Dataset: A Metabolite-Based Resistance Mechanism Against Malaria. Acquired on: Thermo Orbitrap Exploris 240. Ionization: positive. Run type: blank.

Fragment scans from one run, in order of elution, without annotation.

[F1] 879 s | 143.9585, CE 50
44.9926	45
59.9338	50
72.0809	100

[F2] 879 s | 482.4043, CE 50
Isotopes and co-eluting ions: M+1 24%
94.1051	88
129.9330	88
194.2145	92
217.9696	88
413.4237	100

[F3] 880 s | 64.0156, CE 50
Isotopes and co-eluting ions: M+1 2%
43.4543	77
43.6666	82
43.9044	77
50.6043	79
51.3653	100
51.6991	79
52.2729	79
53.1404	98
54.0348	81
59.1236	82

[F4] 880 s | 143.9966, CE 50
59.9667	57
62.6626	49
65.2247	63
72.0809	100
134.3013	50

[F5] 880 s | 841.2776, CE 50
106.8815	44
110.0708	100
170.1194	48
310.1405	49
410.8229	52
753.6495	53
777.6211	50

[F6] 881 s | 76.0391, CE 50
41.3036	37
41.4692	39
42.5362	37
46.7337	35
51.3819	48
58.0647	44
58.4194	44
74.5182	35
76.0394	100

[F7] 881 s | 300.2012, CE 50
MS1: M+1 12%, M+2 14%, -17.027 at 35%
89.0599	89
112.0867	95
112.9361	93
134.1672	100
173.9982	85
224.8784	100

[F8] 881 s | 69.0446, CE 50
60.4286	11
64.8599	9
69.0446	100

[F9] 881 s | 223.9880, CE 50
53.9213	86
113.8552	90
116.1568	86
154.0768	100

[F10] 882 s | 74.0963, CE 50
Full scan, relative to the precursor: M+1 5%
46.0650	10
74.0963	100

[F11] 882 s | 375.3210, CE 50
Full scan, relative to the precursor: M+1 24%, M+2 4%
64.2270	82
144.7404	89
178.9716	100
182.1392	86

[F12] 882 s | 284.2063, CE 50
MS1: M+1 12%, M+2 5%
70.2607	98
156.9329	100

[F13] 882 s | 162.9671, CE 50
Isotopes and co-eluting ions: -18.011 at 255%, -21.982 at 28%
41.4577	90
47.1727	86
71.4456	86
78.0264	93
82.5265	100
86.4475	88
129.8983	99

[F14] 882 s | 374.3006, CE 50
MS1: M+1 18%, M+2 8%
118.7585	98
140.8333	100
142.5797	98
148.8428	92
182.3359	98
303.9830	95

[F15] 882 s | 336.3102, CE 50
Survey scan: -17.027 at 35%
118.0937	91
124.9279	82
216.0060	100
235.0336	79
315.8745	82

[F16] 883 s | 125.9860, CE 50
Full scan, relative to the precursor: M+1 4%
49.8170	88
84.9596	100

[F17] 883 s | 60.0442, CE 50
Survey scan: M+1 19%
42.0337	1
43.0178	34
60.0443	100

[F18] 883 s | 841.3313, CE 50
110.0709	100
129.1015	51
241.7866	47
271.2291	38

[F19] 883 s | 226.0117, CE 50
90.0966	100
108.9534	100
152.0997	94
152.1170	96

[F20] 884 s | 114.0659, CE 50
41.9938	23
44.0494	100
72.0807	47
79.9157	20
114.0662	90

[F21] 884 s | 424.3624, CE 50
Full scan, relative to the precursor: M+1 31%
136.5572	96
281.4240	100

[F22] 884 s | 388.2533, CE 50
64.5570	71
69.3597	85
76.4947	81
94.9400	100

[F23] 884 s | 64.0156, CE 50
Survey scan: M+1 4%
48.3941	85
53.4999	84
59.8208	89
61.7620	100

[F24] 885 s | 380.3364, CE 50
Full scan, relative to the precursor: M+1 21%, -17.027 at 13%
62.0825	97
68.8846	87
71.9446	95
254.9382	100

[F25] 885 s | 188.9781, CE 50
49.6921	100
70.6891	79
115.6326	87
125.7433	76
155.5729	82
157.2480	90

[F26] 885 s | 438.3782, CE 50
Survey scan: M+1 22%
53.9223	82
75.5430	92
86.5171	85
168.5547	100
172.4470	79
259.9931	86

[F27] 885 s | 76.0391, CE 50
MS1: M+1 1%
59.0421	32
76.0393	100

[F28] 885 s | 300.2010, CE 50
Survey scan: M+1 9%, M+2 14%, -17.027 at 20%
94.0893	73
133.0006	100
154.9738	85
283.8334	77

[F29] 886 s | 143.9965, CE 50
49.2616	63
56.7459	64
72.0807	100
118.6105	67
143.9966	58

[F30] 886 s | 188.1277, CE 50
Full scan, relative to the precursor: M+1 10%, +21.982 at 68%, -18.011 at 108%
49.0822	73
57.4405	87
73.6010	82
75.2229	83
76.5848	84
81.9617	83
95.2919	100
99.3553	76
103.4262	81
186.4819	98

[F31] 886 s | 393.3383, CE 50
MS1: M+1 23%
112.5213	25
154.9528	24
284.5998	25
322.2542	100

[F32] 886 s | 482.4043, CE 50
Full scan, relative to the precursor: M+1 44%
56.4662	82
60.4303	83
65.2877	80
89.0599	82
92.3474	100
101.9548	77
121.4239	97
216.0313	96
280.6204	78

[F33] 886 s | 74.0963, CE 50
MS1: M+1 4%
46.0651	11
74.0964	100

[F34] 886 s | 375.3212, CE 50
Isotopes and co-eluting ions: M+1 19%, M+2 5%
61.0913	84
70.9288	96
164.1418	100
368.2859	94

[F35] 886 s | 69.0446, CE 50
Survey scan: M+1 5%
46.9189	10
50.3939	12
53.3365	11
53.9847	9
58.0713	10
63.4018	11
69.0447	100

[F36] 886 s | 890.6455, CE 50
110.0712	100
142.9273	41
362.1791	38
566.3499	39

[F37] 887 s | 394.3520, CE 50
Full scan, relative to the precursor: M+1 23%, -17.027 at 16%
50.8642	87
220.1013	82
292.9211	86
310.9320	100

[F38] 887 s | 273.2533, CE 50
152.8098	94
165.1374	100
190.9369	76
195.1308	80
252.1685	81

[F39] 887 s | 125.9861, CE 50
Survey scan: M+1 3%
44.0984	53
70.6049	56
71.0996	48
84.9595	100
107.9465	59

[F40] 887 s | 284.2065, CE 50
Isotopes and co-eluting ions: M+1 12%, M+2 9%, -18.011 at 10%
55.2261	83
68.9392	78
69.5789	79
75.1655	77
95.1737	100
119.0329	74
237.4551	73
280.2270	86

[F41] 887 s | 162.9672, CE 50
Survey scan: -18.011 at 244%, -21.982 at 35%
44.7843	91
44.9437	82
46.7916	79
73.3530	90
77.3424	85
94.7202	92
97.2418	100

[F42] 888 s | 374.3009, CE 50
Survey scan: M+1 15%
164.9233	81
234.1538	71
271.9016	100
273.1060	75

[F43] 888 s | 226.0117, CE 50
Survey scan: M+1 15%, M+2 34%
54.7930	79
56.6034	84
57.4553	85
96.4491	87
97.7317	85
100.2728	98
112.3636	91
146.5436	89
215.3362	90
215.3655	100

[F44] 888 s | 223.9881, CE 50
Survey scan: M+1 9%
56.4556	91
66.5363	83
108.7918	100
109.5016	79
113.1141	92
118.7856	89

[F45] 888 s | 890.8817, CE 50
94.8437	38
110.0713	100
122.6413	35
183.0659	31
228.4297	44

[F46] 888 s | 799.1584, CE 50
146.6858	100
167.7901	82
408.2479	82

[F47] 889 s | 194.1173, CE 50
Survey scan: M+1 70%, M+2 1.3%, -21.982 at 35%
58.0650	35
107.0493	22
135.0441	100
194.1175	67

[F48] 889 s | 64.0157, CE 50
56.7245	100
60.8277	90
61.4182	77

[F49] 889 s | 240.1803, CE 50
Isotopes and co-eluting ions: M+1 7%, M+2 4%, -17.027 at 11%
60.0385	94
94.6688	100
138.4582	94
227.3551	88

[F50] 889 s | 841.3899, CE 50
110.0713	100
120.0814	51
262.1615	50
455.1085	44

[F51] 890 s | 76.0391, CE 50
42.6391	44
45.6796	39
49.0184	42
56.2194	39
76.0392	100

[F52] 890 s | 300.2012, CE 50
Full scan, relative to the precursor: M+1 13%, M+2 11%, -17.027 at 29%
51.5855	92
64.3550	85
65.3251	88
65.3611	83
101.8726	93
111.9312	100
298.5882	89

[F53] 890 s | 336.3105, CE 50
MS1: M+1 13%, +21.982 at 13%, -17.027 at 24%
53.7526	78
124.5788	82
153.4038	89
157.3413	100
245.6278	88
282.8166	95

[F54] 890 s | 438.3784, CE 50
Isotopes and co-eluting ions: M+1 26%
76.9676	74
89.0594	100
119.9217	71
139.9839	74
275.1600	71
435.2087	77

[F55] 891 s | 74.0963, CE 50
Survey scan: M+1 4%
46.0651	10
74.0964	100

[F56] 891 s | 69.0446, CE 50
46.0481	9
69.0447	100

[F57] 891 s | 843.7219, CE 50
110.0714	100
342.0515	44
639.5991	44
732.7565	42
823.0073	39

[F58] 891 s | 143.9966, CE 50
41.0765	37
43.6342	38
48.3787	40
55.0545	40
66.1071	45
72.0809	100
94.2129	47
94.2209	40
115.3006	41
126.0773	36

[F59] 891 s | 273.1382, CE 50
56.0180	80
74.9819	86
78.0400	86
88.9809	89
92.8823	91
109.9913	100
117.0099	78
173.2180	89
190.1228	79
246.9561	78

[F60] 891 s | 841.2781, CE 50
110.0712	100
129.1021	62
143.6246	55
278.6836	53

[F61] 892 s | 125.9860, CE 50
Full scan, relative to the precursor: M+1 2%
84.9597	100
99.2742	67

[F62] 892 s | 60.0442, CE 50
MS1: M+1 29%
42.0338	3
43.0178	34
60.0443	100

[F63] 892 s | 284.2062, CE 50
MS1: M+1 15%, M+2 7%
64.1595	91
91.1591	95
148.8308	100
174.6311	97
174.6840	93
217.4150	97

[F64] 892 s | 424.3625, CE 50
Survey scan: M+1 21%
50.4580	84
53.1482	100
66.5026	84
73.8456	82
102.2906	75
130.4742	78
154.3266	84
353.4096	88

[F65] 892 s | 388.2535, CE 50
66.9657	78
118.2183	90
131.1220	100
153.4434	87
360.3996	100

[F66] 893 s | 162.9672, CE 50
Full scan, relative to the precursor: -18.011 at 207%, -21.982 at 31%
47.6244	95
48.2521	100
52.3339	96
53.7570	90
85.2191	97

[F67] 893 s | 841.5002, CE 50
110.0712	100
129.1035	47
285.9880	43
422.0749	38
499.5951	43
698.2817	46

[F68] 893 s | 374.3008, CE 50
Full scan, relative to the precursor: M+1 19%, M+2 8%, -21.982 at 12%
50.0485	100
52.9556	93
126.7324	100

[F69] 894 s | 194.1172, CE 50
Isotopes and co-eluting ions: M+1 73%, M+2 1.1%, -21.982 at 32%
44.9882	7
58.0652	16
107.0495	18
135.0440	100
194.1176	64

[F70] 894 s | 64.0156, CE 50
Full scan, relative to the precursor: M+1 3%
55.1607	100

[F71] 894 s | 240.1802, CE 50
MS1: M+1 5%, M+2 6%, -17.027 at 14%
50.8323	84
62.7932	85
102.2543	91
147.5978	92
182.2224	91
208.3219	92
235.6316	100

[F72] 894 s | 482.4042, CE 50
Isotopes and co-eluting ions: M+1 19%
91.0810	100
115.8899	95
268.0722	88
304.0352	90

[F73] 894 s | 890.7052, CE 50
110.0715	100
127.3102	25
159.0765	26

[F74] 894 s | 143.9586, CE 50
55.4152	37
67.9493	38
72.0808	100
82.3020	38
87.3830	34

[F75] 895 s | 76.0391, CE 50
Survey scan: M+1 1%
68.9316	35
69.0401	34
76.0395	100

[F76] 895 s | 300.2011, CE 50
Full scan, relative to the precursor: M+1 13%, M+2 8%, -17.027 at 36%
89.0600	100
130.8491	81

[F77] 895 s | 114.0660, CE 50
44.0495	82
58.9739	21
72.0810	35
114.0665	100

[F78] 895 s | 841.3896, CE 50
110.0712	100
168.6307	30
227.4174	29

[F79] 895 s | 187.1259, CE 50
66.9327	39
118.9675	77
119.9754	100
142.9919	36

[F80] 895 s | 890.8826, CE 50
1041.0022	79
3532.7554	89
3817.8669	88
5078.2383	100

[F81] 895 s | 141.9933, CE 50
46.5630	66
70.2730	68
94.1377	100
106.4633	71

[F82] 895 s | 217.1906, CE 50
48.8999	74
53.0105	75
63.8193	72
96.4933	100
202.9695	82

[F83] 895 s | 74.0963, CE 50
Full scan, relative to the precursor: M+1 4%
46.0651	11
74.0964	100

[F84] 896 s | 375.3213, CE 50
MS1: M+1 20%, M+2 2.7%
52.0826	79
57.5490	100
110.5762	89
111.3511	81
116.5972	87

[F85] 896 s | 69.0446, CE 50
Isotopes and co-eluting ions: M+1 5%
69.0446	100

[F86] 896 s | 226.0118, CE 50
58.5434	96
59.1509	98
64.3526	90
68.8990	82
69.1751	87
214.9256	91
222.7395	97
223.0879	100

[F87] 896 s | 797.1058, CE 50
88.2420	56
110.0721	100
139.7580	53
140.4632	74
370.0227	51
552.8848	60

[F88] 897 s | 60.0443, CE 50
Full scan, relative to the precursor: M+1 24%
42.0338	2
43.0178	33
60.0443	100

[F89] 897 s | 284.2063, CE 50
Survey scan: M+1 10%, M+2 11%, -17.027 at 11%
70.6121	91
98.6105	88
114.7649	93
138.8496	100
150.1009	99

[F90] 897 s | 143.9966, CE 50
72.0809	100
73.0928	54
121.8325	57
139.0688	65

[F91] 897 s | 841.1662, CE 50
841.3461	98
1445.4368	100

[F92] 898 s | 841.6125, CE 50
689.4340	100
825.2042	100

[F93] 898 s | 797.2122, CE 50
84.0809	96
110.0714	100
283.2885	52
335.3256	53
647.4429	55

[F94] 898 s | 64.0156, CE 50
42.1076	100
42.1454	90

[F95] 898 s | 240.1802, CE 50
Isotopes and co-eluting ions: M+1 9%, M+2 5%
54.3893	89
199.1404	86
216.6987	100
234.9775	96

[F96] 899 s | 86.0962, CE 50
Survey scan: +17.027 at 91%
77.4625	41
86.0964	100

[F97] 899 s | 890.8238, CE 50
103.0546	43
110.0715	100
129.1029	38
219.9565	25
743.1263	32

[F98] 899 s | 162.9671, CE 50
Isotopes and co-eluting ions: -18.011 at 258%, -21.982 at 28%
42.5582	99
76.4104	100

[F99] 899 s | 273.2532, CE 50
50.7320	70
52.7595	69
52.7756	67
82.4676	73
84.1342	78
96.2683	66
114.8946	70
167.0743	100
185.9865	79

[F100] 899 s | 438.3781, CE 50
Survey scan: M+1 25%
75.0594	82
261.8814	85
285.9127	100
426.9153	90

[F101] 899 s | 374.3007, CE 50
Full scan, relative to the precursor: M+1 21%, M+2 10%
69.1005	78
76.0772	82
81.9689	100
248.2978	81

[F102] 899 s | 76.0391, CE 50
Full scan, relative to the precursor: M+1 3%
43.3346	57
50.1326	52
71.2519	51
76.0394	100

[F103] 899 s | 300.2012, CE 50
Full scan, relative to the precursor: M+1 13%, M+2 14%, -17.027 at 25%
65.1890	73
84.6023	92
94.5127	100
99.6385	79
116.9800	72
137.2650	86
137.7879	89

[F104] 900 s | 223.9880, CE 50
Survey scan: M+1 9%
125.6843	77
135.4362	87
165.6085	99
178.1253	100
179.9637	80

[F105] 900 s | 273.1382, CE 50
53.5062	94
86.9335	100
93.8434	72
167.0723	88
199.0224	73

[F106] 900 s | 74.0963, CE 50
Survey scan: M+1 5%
46.0651	10
74.0964	100

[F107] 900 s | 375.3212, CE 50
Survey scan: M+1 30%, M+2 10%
58.2205	100
74.0241	91
105.3362	93

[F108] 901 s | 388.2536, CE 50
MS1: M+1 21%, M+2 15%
75.1532	100
118.8325	96
200.7797	94

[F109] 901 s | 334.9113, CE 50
62.0890	70
70.6963	72
89.6049	66
124.7778	62
165.6552	59
228.4217	100
243.4210	73

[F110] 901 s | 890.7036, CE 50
110.0715	100
120.0806	32
120.8542	27
129.1026	41
253.2258	28
824.0687	36

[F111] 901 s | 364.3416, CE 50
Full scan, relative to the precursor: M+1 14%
58.4413	100
58.4676	96
84.5535	81
94.8933	91

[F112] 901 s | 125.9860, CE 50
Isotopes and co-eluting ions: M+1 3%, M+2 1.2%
47.5554	45
51.9717	41
69.5411	38
73.6983	49
84.9596	100

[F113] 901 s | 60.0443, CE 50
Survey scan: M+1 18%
42.0337	2
43.0178	36
60.0443	100

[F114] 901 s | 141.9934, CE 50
71.7560	90
100.9673	100

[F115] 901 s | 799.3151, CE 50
84.0806	93
95.3975	73
110.0710	100
120.2363	69
555.4644	81

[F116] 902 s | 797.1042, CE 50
84.0803	45
110.0713	100
113.0930	52
129.1022	51
211.7771	51
379.2820	47
539.3545	57
657.8169	56

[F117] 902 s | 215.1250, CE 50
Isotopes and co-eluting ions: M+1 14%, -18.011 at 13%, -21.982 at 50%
56.6693	96
101.3327	85
138.3141	100
194.7252	98
200.2111	88

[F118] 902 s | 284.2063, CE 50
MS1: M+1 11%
71.9095	81
96.0473	87
99.3989	89
158.6640	100
